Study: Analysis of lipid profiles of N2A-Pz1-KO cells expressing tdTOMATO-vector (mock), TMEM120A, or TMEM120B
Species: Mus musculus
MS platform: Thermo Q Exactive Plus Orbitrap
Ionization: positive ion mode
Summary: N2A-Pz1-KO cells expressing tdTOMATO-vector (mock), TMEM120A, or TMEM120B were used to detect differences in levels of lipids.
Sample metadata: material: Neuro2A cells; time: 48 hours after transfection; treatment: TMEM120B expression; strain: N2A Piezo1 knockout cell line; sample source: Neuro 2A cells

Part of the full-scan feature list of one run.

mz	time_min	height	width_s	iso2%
564.988	14.89	1.4e5	447	-
702.624	14.89	1.3e5	9	-
683.617	14.89	8.8e4	5	-
637.632	14.90	5.5e5	10	-
859.697	14.90	4.5e5	13	-
638.701	14.90	3.5e5	9	-
1014.652	14.90	3.5e5	10	-
920.710	14.90	2.7e5	19	-
1042.683	14.90	2.2e5	11	-
596.597	14.90	1.3e5	12	-
655.565	14.90	1.3e5	7	-
686.586	14.90	1.1e5	6	-
1085.733	14.90	1.1e5	7	-
628.587	14.91	3.7e5	10	-
618.617	14.91	2.1e5	9	-
630.552	14.91	1.8e5	22	-
590.514	14.91	1.3e5	9	-
878.698	14.91	8.3e4	5	-
668.654	14.91	3.4e5	10	-
763.640	14.91	2.5e5	12	-
662.644	14.91	2.0e5	11	-
736.680	14.91	1.5e5	11	-
726.660	14.91	1.4e5	24	-
551.539	14.91	1.4e5	11	-
716.618	14.91	1.2e5	7	-
304.248	14.91	1.2e5	85	-
365.304	14.91	1.1e5	3	-
653.547	14.91	1.0e5	5	-
631.565	14.92	7.7e5	13	-
671.558	14.92	4.8e5	11	-
884.709	14.92	3.4e5	13	-
461.366	14.92	1.6e5	63	-
609.628	14.92	1.3e5	7	-
653.626	14.92	1.2e5	6	-
625.688	14.92	1.2e5	4	-
860.676	14.92	1.1e5	9	-
311.257	14.92	9.8e4	5	-
1121.133	14.92	9.5e4	3	-
673.595	14.93	4.0e5	11	-
679.430	14.93	3.4e5	10	-
1098.622	14.93	1.8e5	9	-
771.653	14.93	1.7e5	11	-
1030.646	14.93	1.1e5	8	-
609.572	14.93	9.2e4	5	-
857.718	14.94	5.0e5	14	-
569.550	14.94	3.6e5	10	-
640.552	14.94	2.8e5	6	-
581.634	14.94	2.6e5	9	-
655.606	14.94	2.2e5	12	-
790.661	14.94	2.0e5	17	-
915.661	14.94	1.1e5	8	-
750.696	14.94	1.1e5	8	-
1146.144	14.94	9.9e4	6	-
976.756	14.94	9.7e4	9	-
611.543	14.94	9.7e4	4	-
602.522	14.94	9.1e4	13	-
814.667	14.95	2.3e5	12	-
649.576	14.95	2.0e5	10	-
885.712	14.95	1.9e5	13	-
855.666	14.95	1.7e5	10	-
1188.155	14.95	1.0e5	4	-
858.693	14.96	7.6e5	15	-
610.660	14.96	4.3e5	9	-
770.649	14.96	3.1e5	9	-
843.730	14.96	3.1e5	13	-
589.555	14.96	2.7e5	10	-
1130.197	14.96	2.6e5	8	37
1042.839	14.96	1.4e5	7	-
1101.171	14.96	1.3e5	6	-
932.766	14.96	1.2e5	13	-
486.355	14.96	9.0e4	5	-
654.602	14.97	5.6e5	11	-
587.584	14.97	3.9e5	10	-
371.315	14.97	3.7e5	201	-
849.703	14.97	1.8e5	11	-
906.751	14.97	1.6e5	13	-
558.558	14.97	1.4e5	9	-
653.691	14.97	1.3e5	12	-
561.580	14.98	2.1e5	11	-
854.663	14.98	2.7e5	12	-
623.655	14.98	1.7e5	10	-
595.565	14.98	1.7e5	10	-
772.666	14.98	1.4e5	18	-
612.592	14.99	4.1e5	13	-
673.629	14.99	2.1e5	10	-
796.665	14.99	1.5e5	12	-
695.701	14.99	1.4e5	10	-
819.702	14.99	9.8e4	9	-
810.681	14.99	9.3e4	9	-
737.748	15.00	6.3e5	11	-
560.576	15.00	5.0e5	12	-
800.687	15.00	1.5e5	13	-
707.615	15.00	1.5e5	9	-
681.621	15.00	1.1e5	12	-
601.518	15.01	2.2e5	25	-
568.612	15.01	1.6e5	10	-
371.204	15.01	1.1e5	139	-
702.660	15.02	6.1e5	11	15
672.625	15.02	4.2e5	11	-
787.684	15.02	1.8e5	13	-
634.638	15.02	1.6e5	10	-
701.684	15.02	1.1e5	10	-
635.652	15.02	1.0e5	7	-
558.509	15.02	9.6e4	13	-
655.586	15.02	8.8e4	9	-
831.667	15.03	7.8e5	13	-
751.764	15.03	6.5e5	11	-
586.576	15.03	4.1e5	16	-
680.618	15.03	2.8e5	12	-
818.698	15.03	1.7e5	9	-
712.680	15.03	1.2e5	12	-
685.652	15.03	9.6e4	8	-
669.733	15.03	9.5e4	5	-
638.607	15.04	1.2e5	12	-
857.682	15.04	1.1e5	15	-
670.634	15.04	1.1e5	3	-
1044.855	15.04	1.5e5	8	-
766.579	15.04	8.8e4	6	-
875.718	15.05	5.8e5	13	-
608.569	15.05	3.8e5	19	-
786.681	15.05	3.7e5	15	-
635.558	15.05	3.4e5	11	-
634.650	15.05	1.6e5	11	-
372.318	15.05	1.1e5	33	-
534.885	15.05	8.6e4	4	-
370.354	15.06	6.9e5	30	-
674.607	15.06	6.7e5	13	-
657.621	15.06	5.9e5	11	-
676.659	15.06	3.6e5	12	-
613.576	15.06	2.9e5	10	-
728.676	15.06	2.7e5	11	-
633.564	15.06	2.3e5	10	-
700.680	15.06	2.1e5	10	-
661.573	15.06	1.7e5	8	-
625.576	15.06	1.6e5	9	-
586.591	15.06	1.6e5	10	-
555.477	15.06	1.4e5	8	-
583.508	15.06	1.1e5	9	-
672.649	15.06	1.0e5	11	-
739.755	15.06	1.0e5	7	-
665.605	15.06	1.0e5	8	-
660.591	15.06	1.0e5	4	-
753.770	15.06	9.9e4	8	-
610.488	15.06	8.7e4	4	-
694.669	15.06	8.6e4	5	-
647.558	15.07	2.2e5	12	-
844.713	15.07	1.9e5	12	-
726.696	15.07	1.6e5	11	-
880.677	15.07	1.4e5	18	-
967.819	15.07	1.2e5	11	-
718.633	15.07	9.2e4	7	-
688.623	15.08	1.8e5	11	-
714.696	15.08	1.5e5	10	-
1148.159	15.08	1.3e5	8	-
542.514	15.08	1.1e5	8	-
540.477	15.09	6.6e5	10	-
650.608	15.09	4.7e5	12	-
651.592	15.09	1.1e5	9	-
649.610	15.10	4.5e5	11	-
603.601	15.10	1.5e5	10	-
729.678	15.10	1.2e5	11	-
551.503	15.10	9.2e4	17	-
551.550	15.11	2.7e5	11	-
664.659	15.11	2.4e5	12	-
621.579	15.11	1.6e5	10	-
671.673	15.11	1.5e5	10	-
353.174	15.11	1.0e5	149	-
727.699	15.11	9.8e4	7	-
607.554	15.11	8.4e4	5	-
656.581	15.11	4.9e5	10	-
924.741	15.11	3.6e5	16	-
367.320	15.11	2.6e5	13	-
941.803	15.11	9.7e4	8	-
416.373	15.11	8.9e4	8	-
568.529	15.12	1.5e5	12	-
664.602	15.12	1.3e5	10	-
370.201	15.13	4.1e5	459	-
696.639	15.13	1.9e5	9	-
621.973	15.13	1.8e5	452	-
371.358	15.13	1.3e5	13	-
730.655	15.13	1.2e5	13	-
677.626	15.13	1.1e5	10	-
665.663	15.13	1.1e5	11	-
593.577	15.13	1.0e5	7	-
792.552	15.13	1.0e5	19	-
886.725	15.14	4.5e5	16	-
670.670	15.14	3.0e5	11	-
620.576	15.14	2.7e5	11	-
696.685	15.14	2.6e5	12	-
644.619	15.14	2.2e5	11	-
860.709	15.14	2.0e5	15	-
683.637	15.14	1.8e5	15	-
699.590	15.14	1.1e5	13	-
744.670	15.15	1.6e5	12	-
563.915	15.16	1.9e5	445	-
682.597	15.16	1.0e5	9	-
854.697	15.16	9.0e4	15	-
434.311	15.16	8.7e4	7	-
880.711	15.16	8.4e4	10	-
592.574	15.17	4.0e5	12	-
618.545	15.17	3.3e5	10	-
887.728	15.17	2.9e5	12	-
673.573	15.17	2.5e5	11	-
676.624	15.17	1.8e5	10	-
740.712	15.17	1.4e5	17	-
617.586	15.17	1.2e5	9	-
684.685	15.17	1.1e5	8	-
564.607	15.17	6.2e5	10	-
838.712	15.17	1.5e5	13	-
645.622	15.17	1.4e5	7	-
694.754	15.17	1.0e5	9	-
864.852	15.17	8.7e4	10	-
594.943	15.18	2.8e5	440	-
826.711	15.18	1.6e5	8	-
624.628	15.18	1.4e5	11	-
798.681	15.19	6.5e5	10	-
665.727	15.19	2.1e5	11	-
594.545	15.19	1.6e5	10	-
644.561	15.19	1.6e5	14	-
544.508	15.19	1.5e5	10	-
912.741	15.19	1.3e5	15	-
682.634	15.20	3.7e5	14	-
650.623	15.20	2.1e5	8	-
651.712	15.20	1.7e5	11	-
636.665	15.20	9.0e4	9	-
710.701	15.20	8.8e4	14	-
925.744	15.21	2.0e5	19	-
420.318	15.21	1.7e5	121	-
653.999	15.21	1.2e5	132	-
838.748	15.21	8.3e4	9	-
460.363	15.22	4.3e5	461	-
720.649	15.22	2.2e5	12	-
597.581	15.22	1.8e5	11	-
882.774	15.22	1.2e5	12	-
668.581	15.23	5.9e5	9	-
614.607	15.23	3.1e5	17	-
884.745	15.23	1.4e5	14	-
825.700	15.23	3.8e5	10	-
562.592	15.23	3.4e5	11	-
678.675	15.23	3.4e5	11	-
623.597	15.23	1.1e5	11	-
696.613	15.23	8.7e4	3	-
336.325	15.23	8.3e4	8	-
588.607	15.24	3.2e5	11	-
727.565	15.24	1.4e5	10	-
756.671	15.24	1.0e5	15	-
1099.614	15.25	1.7e5	10	-
770.686	15.25	1.2e5	16	-
708.649	15.25	9.2e4	9	-
824.696	15.26	6.1e5	11	-
922.724	15.26	2.9e5	31	-
730.691	15.26	1.5e5	11	-
851.715	15.26	1.5e5	11	-
593.634	15.26	1.4e5	11	-
894.775	15.26	1.2e5	12	-
908.790	15.26	1.1e5	12	-
686.665	15.27	5.4e5	10	-
339.345	15.27	3.6e5	463	-
679.678	15.27	1.8e5	10	-
969.835	15.27	1.3e5	13	-
948.740	15.27	1.1e5	23	-
640.623	15.28	2.7e5	14	-
756.707	15.28	1.2e5	11	-
716.654	15.28	9.0e4	11	-
583.508	15.29	3.3e5	10	-
728.712	15.30	5.2e5	10	16
641.607	15.30	4.4e5	10	-
815.716	15.30	1.5e5	8	-
759.605	15.30	9.7e4	13	-
663.589	15.30	5.2e5	11	-
635.597	15.30	3.7e5	18	-
850.712	15.30	1.9e5	12	-
758.686	15.30	1.3e5	13	-
678.639	15.30	1.1e5	15	-
533.884	15.31	2.7e5	447	-
702.638	15.31	2.0e5	11	-
675.589	15.31	1.9e5	11	-
660.594	15.31	1.9e5	15	-
620.561	15.31	1.7e5	13	-
367.335	15.31	1.2e5	27	-
684.649	15.32	7.8e5	12	-
742.728	15.32	3.3e5	11	-
642.612	15.32	1.3e5	6	-
430.888	15.32	8.5e4	75	-
814.712	15.33	3.0e5	13	-
625.968	15.33	1.9e5	426	-
840.764	15.33	1.1e5	17	-
689.604	15.33	9.6e4	8	-
522.560	15.33	9.5e4	16	-
798.638	15.33	8.6e4	13	-
684.613	15.34	3.7e5	11	-
630.630	15.34	3.7e5	10	-
840.728	15.34	2.6e5	15	-
369.336	15.34	2.1e5	12	-
579.582	15.34	1.9e5	11	-
754.727	15.34	1.5e5	11	-
866.780	15.34	1.4e5	19	-
866.744	15.34	1.1e5	21	-
637.516	15.34	1.0e5	10	-
892.795	15.34	9.0e4	16	-
698.701	15.35	1.3e5	9	-
703.642	15.35	1.1e5	10	-
712.681	15.35	1.0e5	11	-
371.358	15.35	9.6e4	16	-
570.545	15.36	8.2e5	10	-
632.560	15.36	5.6e5	12	12
553.519	15.36	2.0e5	10	-
566.623	15.36	8.9e4	10	-
633.579	15.36	6.7e5	12	-
619.602	15.36	3.2e5	12	-
727.620	15.36	1.1e5	11	-
698.654	15.37	3.0e5	10	-
952.772	15.37	1.7e5	14	-
724.716	15.37	1.4e5	11	-
710.628	15.37	1.2e5	10	-
867.783	15.37	8.7e4	18	-
701.604	15.38	2.5e5	11	-
592.639	15.39	7.6e5	11	-
620.606	15.39	1.4e5	11	-
944.738	15.39	1.3e5	13	-
526.519	15.39	1.1e5	10	-
862.752	15.39	8.5e4	19	-
772.701	15.40	3.7e5	12	-
911.809	15.40	1.1e5	9	-
659.594	15.41	3.6e5	10	-
693.759	15.41	3.1e5	10	-
679.743	15.41	2.0e5	10	-
915.760	15.41	9.7e4	16	-
716.669	15.42	2.6e5	11	-
646.576	15.42	1.9e5	19	-
672.651	15.42	1.8e5	10	-
702.608	15.42	1.3e5	11	-
860.747	15.42	4.1e5	16	-
603.605	15.42	1.1e5	10	-
680.654	15.43	4.0e5	11	-
896.791	15.43	2.2e5	9	-
798.717	15.43	2.1e5	12	-
656.644	15.43	1.9e5	8	-
710.665	15.43	1.9e5	12	-
914.756	15.43	1.6e5	15	-
953.775	15.43	1.1e5	17	-
625.612	15.43	8.9e4	10	-
672.592	15.43	8.4e4	13	-
728.654	15.43	8.3e4	12	-
680.747	15.45	8.6e4	9	-
714.638	15.45	8.5e4	8	-
622.576	15.46	4.5e5	11	-
590.623	15.46	2.1e5	12	-
910.806	15.46	1.7e5	10	-
637.696	15.46	8.4e4	23	-
696.613	15.47	2.8e5	11	-
886.761	15.47	2.2e5	16	-
936.821	15.47	2.0e5	11	-
627.533	15.47	9.4e4	11	-
717.673	15.48	1.5e5	11	-
642.639	15.48	1.4e5	17	-
857.683	15.48	1.3e5	12	-
748.681	15.48	9.2e4	15	-
922.806	15.49	2.4e5	11	22
894.811	15.49	1.5e5	18	-
843.747	15.49	9.5e4	16	-
868.760	15.49	1.5e5	20	-
697.617	15.49	1.4e5	9	-
584.559	15.49	1.0e5	11	-
962.837	15.49	9.2e4	11	-
784.702	15.50	4.7e5	10	-
784.738	15.50	9.1e4	9	-
878.743	15.52	5.7e5	11	-
903.760	15.52	4.2e5	16	-
868.795	15.52	2.2e5	12	-
948.821	15.52	1.1e5	11	-
842.744	15.53	1.9e5	16	-
950.754	15.53	1.4e5	19	-
758.723	15.53	1.2e5	11	-
810.717	15.54	2.7e5	11	-
770.759	15.54	1.7e5	10	-
726.697	15.54	1.4e5	7	-
812.734	15.54	8.9e4	9	-
869.763	15.54	8.9e4	20	-
712.644	15.55	4.9e5	10	-
663.628	15.55	3.8e5	9	-
756.743	15.55	2.3e5	10	-
641.635	15.55	1.5e5	11	-
714.696	15.56	2.3e5	9	-
425.398	15.56	1.3e5	10	-
690.646	15.56	8.8e4	10	-
727.701	15.56	8.7e4	10	-
621.617	15.57	4.5e5	11	-
703.620	15.57	3.6e5	11	-
691.620	15.57	2.8e5	11	-
735.628	15.57	8.6e4	9	-
771.762	15.57	8.3e4	11	-
738.660	15.58	3.9e5	11	-
729.636	15.58	3.0e5	10	-
842.707	15.58	2.2e5	10	21
713.648	15.58	2.1e5	12	-
669.638	15.58	1.9e5	9	-
684.687	15.58	1.4e5	11	-
647.632	15.58	1.4e5	12	-
786.718	15.58	8.9e4	10	-
